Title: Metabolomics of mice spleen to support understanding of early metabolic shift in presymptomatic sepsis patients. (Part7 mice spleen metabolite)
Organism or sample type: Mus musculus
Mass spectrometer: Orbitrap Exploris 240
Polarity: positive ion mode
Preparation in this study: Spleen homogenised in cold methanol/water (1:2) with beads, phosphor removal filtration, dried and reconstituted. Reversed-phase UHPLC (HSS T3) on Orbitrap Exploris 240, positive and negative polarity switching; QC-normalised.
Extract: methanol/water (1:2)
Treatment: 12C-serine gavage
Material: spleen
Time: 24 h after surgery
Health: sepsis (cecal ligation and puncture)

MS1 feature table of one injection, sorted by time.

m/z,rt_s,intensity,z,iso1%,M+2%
424.230,336,8.0e5,-,-,-
786.229,336,7.9e5,1,18,-
778.450,336,7.7e5,-,-,-
779.842,336,7.5e5,1,34,-
545.810,336,7.4e5,2,63,-
646.875,336,7.2e5,-,-,-
786.630,336,7.1e5,-,-,-
786.430,336,7.0e5,-,-,-
86.162,336,6.2e5,-,-,-
778.651,336,6.0e5,-,-,-
452.740,336,6.0e5,2,47,-
786.832,336,5.8e5,-,-,-
780.243,336,5.5e5,-,-,-
304.150,336,5.4e5,-,-,-
320.195,336,5.4e5,-,-,-
779.642,336,4.4e5,1,45,-
974.802,336,4.1e5,-,-,-
778.851,336,3.9e5,-,-,-
778.049,336,3.8e5,1,61,-
364.209,336,3.6e5,-,-,-
972.560,336,3.3e5,2,95,-
582.267,336,3.0e5,-,-,-
86.139,336,2.6e5,-,-,-
566.298,336,2.6e5,-,-,-
509.306,336,1.8e6,-,-,-
393.733,336,1.3e6,2,39,-
310.174,336,1.2e6,-,-,-
646.206,336,7.8e5,1,18,-
562.315,336,5.2e5,-,-,-
473.308,336,5.2e5,-,-,-
417.246,336,4.5e5,-,-,-
602.388,336,3.5e5,-,-,-
730.836,336,3.3e5,-,-,-
468.257,336,3.2e5,-,-,-
542.330,336,3.2e5,-,-,-
801.051,337,1.9e6,1,11,-
801.452,337,1.7e6,-,-,-
213.160,337,1.6e6,-,-,-
406.201,337,7.9e5,2,36,-
282.143,337,6.6e5,-,-,-
242.150,337,5.2e5,-,-,-
630.009,337,4.8e5,3,68,-
421.764,337,4.2e5,-,-,-
749.184,337,3.6e5,-,-,-
545.306,337,3.5e5,-,-,-
803.854,337,3.4e5,-,-,-
345.225,337,3.3e5,-,-,-
667.876,337,3.0e5,-,-,-
382.163,337,2.7e5,-,-,-
283.129,338,2.0e6,-,-,-
801.251,338,1.7e6,-,-,-
485.359,338,1.6e6,1,28,-
671.135,338,1.1e6,2,50,-
801.653,338,8.4e5,-,-,-
800.851,338,8.3e5,1,67,-
685.642,338,6.0e5,-,-,-
670.884,338,5.9e5,2,121,-
685.391,338,5.4e5,-,-,-
225.121,338,5.2e5,-,-,-
318.166,338,4.3e5,-,-,-
685.140,338,4.2e5,-,-,-
804.055,338,4.2e5,-,-,-
804.255,338,3.5e5,-,-,-
305.111,338,3.1e5,-,-,-
667.710,338,2.9e5,3,90,-
321.099,338,2.9e5,-,-,-
517.780,338,2.9e5,2,54,-
796.630,338,2.7e5,-,-,-
894.178,338,2.7e5,3,149,-
796.029,338,2.7e5,-,-,-
790.043,338,2.5e5,-,-,-
786.048,338,2.1e6,-,-,-
785.246,338,2.1e6,1,53,-
496.256,338,1.5e6,2,45,-
688.894,338,1.1e6,2,45,-
290.171,338,9.9e5,-,-,-
688.644,338,7.6e5,2,116,-
316.212,338,7.5e5,-,-,-
384.685,338,6.4e5,-,-,-
654.707,338,5.6e5,3,94,-
157.134,338,5.3e5,-,-,-
522.293,338,4.6e5,3,116,-
788.249,338,4.1e5,-,-,-
788.450,338,4.1e5,-,-,-
654.540,338,3.8e5,3,173,-
312.153,338,3.5e5,-,-,-
796.430,338,3.3e5,-,-,-
796.231,338,3.1e5,-,-,-
789.843,338,2.8e5,-,-,-
788.650,338,2.6e5,-,-,-
136.076,339,1.6e6,-,-,-
505.230,339,1.5e6,-,-,-
320.182,339,1.3e6,-,-,-
399.266,339,9.6e5,2,46,-
347.177,339,7.0e5,2,46,-
342.164,339,6.1e5,-,-,-
236.092,339,4.4e5,-,-,-
475.288,339,4.2e5,-,-,-
850.498,339,4.2e5,2,55,-
291.074,339,3.8e5,-,-,-
850.748,339,3.3e5,-,-,-
331.234,340,1.4e6,-,-,-
542.837,340,8.2e5,2,62,-
324.192,340,7.4e5,-,-,-
547.309,340,5.5e5,-,-,-
608.315,340,4.6e5,3,77,-
415.279,340,3.8e5,-,-,-
479.700,340,2.8e5,-,-,-
519.285,340,2.7e5,-,-,-
692.043,340,1.6e6,3,105,-
286.176,340,1.4e6,-,-,-
319.140,340,1.1e6,-,-,-
89.060,340,1.0e6,-,-,-
133.086,340,1.0e6,-,-,-
217.105,340,6.9e5,-,-,-
345.212,340,6.0e5,-,-,-
303.131,340,5.7e5,-,-,-
306.179,340,5.7e5,-,-,-
398.141,340,4.9e5,-,-,-
379.209,340,4.6e5,-,-,-
177.112,340,3.9e5,-,-,-
479.500,340,3.6e5,-,-,-
317.210,340,3.6e5,-,-,-
516.314,340,3.3e5,-,-,-
294.145,340,3.1e5,-,-,-
599.374,340,3.0e5,-,-,-
107.070,340,2.6e5,-,-,-
301.116,340,2.5e5,-,-,-
599.123,340,2.5e5,2,58,-
359.240,341,2.4e6,-,-,-
947.047,341,1.5e6,-,-,-
948.050,341,1.5e6,-,-,-
401.287,341,1.5e6,1,21,-
132.102,341,1.0e6,-,-,-
173.128,341,9.7e5,-,-,-
201.123,341,9.7e5,-,-,-
401.240,341,7.5e5,-,-,-
631.868,341,6.9e5,3,83,-
382.245,341,6.5e5,-,-,-
357.213,341,6.1e5,-,-,-
536.804,341,5.9e5,2,68,-
296.653,341,4.6e5,-,-,-
189.123,341,4.3e5,-,-,-
761.244,341,4.1e5,-,-,-
343.198,341,3.9e5,-,-,-
274.176,341,3.8e5,-,-,-
631.700,341,3.6e5,-,-,-
663.897,341,3.6e5,-,-,-
319.059,341,3.4e5,-,-,-
762.637,341,3.1e5,-,-,-
632.369,341,3.0e5,-,-,-
412.735,341,3.0e5,2,36,-
84.250,341,2.8e5,-,-,-
84.227,341,2.8e5,-,-,-
744.439,341,2.7e5,2,92,-
388.256,341,2.5e5,-,-,-
292.133,342,1.6e6,-,-,-
632.035,342,8.0e5,-,-,-
346.137,342,7.6e5,-,-,-
496.628,342,6.9e5,3,71,-
444.294,342,5.6e5,-,-,-
768.823,342,4.9e5,1,19,-
769.224,342,4.9e5,-,-,-
769.023,342,4.5e5,-,-,-
761.044,342,4.3e5,-,-,-
762.436,342,4.1e5,-,-,-
760.843,342,3.9e5,-,-,-
331.198,342,3.5e5,-,-,-
953.044,342,3.4e5,-,-,-
762.837,342,3.1e5,-,-,-
247.129,342,2.8e5,-,-,-
351.166,342,2.8e5,-,-,-
760.643,342,2.6e5,1,27,-
345.250,342,7.4e5,-,-,-
305.134,342,3.5e5,-,-,-
437.250,342,3.4e5,-,-,-
418.907,342,3.4e5,3,73,-
608.972,342,2.7e5,3,110,-
462.270,342,2.7e5,-,-,-
495.742,342,2.6e5,-,-,-
233.150,343,2.1e6,-,-,-
318.202,343,6.5e5,-,-,-
478.807,343,4.1e5,-,-,-
515.283,343,3.9e5,-,-,-
640.368,343,3.9e5,-,-,-
305.171,343,3.0e5,-,-,-
428.287,343,2.7e5,-,-,-
768.240,344,2.4e6,-,-,-
959.798,344,2.3e6,2,84,-
768.040,344,2.3e6,-,-,-
225.121,344,1.8e6,-,-,-
768.441,344,1.8e6,-,-,-
783.845,344,1.3e6,-,-,-
783.644,344,1.2e6,-,-,-
768.642,344,1.1e6,-,-,-
104.071,344,1.0e6,-,-,-
959.547,344,1.0e6,-,-,-
767.839,344,9.6e5,-,-,-
784.045,344,9.4e5,-,-,-
562.315,344,8.0e5,2,53,-
